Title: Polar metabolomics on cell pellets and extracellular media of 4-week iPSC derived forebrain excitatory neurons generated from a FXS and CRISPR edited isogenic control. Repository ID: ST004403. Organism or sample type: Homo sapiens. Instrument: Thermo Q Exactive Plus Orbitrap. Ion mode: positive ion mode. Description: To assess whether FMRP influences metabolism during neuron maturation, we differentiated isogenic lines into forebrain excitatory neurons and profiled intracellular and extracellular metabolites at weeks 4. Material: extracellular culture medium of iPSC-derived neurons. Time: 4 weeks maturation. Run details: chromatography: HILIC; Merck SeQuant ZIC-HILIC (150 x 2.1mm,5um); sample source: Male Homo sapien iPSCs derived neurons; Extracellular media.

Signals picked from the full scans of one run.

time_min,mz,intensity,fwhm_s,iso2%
15.07,178.108,3.8e4,17,-
15.09,97.076,6.7e5,23,-
15.09,212.085,5.8e4,20,-
15.09,195.974,5.0e4,7,-
15.09,110.097,4.9e4,13,-
15.09,149.096,4.6e4,48,-
15.09,258.243,4.4e4,25,-
15.09,373.322,4.3e4,16,-
15.09,195.113,4.3e4,19,-
15.09,225.196,3.6e4,13,-
15.12,111.044,5.6e4,43,-
15.12,254.175,5.1e4,26,-
15.12,383.217,5.0e4,81,-
15.12,398.265,3.9e4,9,-
15.12,211.097,3.8e4,9,-
15.12,113.091,3.6e4,19,-
15.14,117.091,4.0e4,22,-
15.14,199.015,3.2e4,12,-
15.17,187.144,4.5e4,16,-
15.19,290.269,6.1e4,77,-
15.19,197.129,6.1e4,33,-
15.19,200.201,4.8e4,29,-
15.19,161.092,4.6e4,9,-
15.19,121.101,4.0e4,12,-
15.19,285.200,3.9e4,17,-
15.22,184.920,4.3e4,20,-
15.22,133.086,4.2e4,16,-
15.22,326.280,3.9e4,9,-
15.24,241.180,6.0e4,19,-
15.24,240.143,3.5e4,16,-
15.26,340.268,6.2e4,107,-
15.26,358.233,4.0e4,9,-
15.29,400.244,5.4e4,90,-
15.29,297.242,3.8e4,7,-
15.29,222.149,3.4e4,10,-
15.31,438.841,5.5e4,78,-
15.34,96.958,5.9e4,10,-
15.36,74.095,9.7e4,13,-
15.36,195.975,5.4e4,20,-
15.41,389.345,4.7e4,25,-
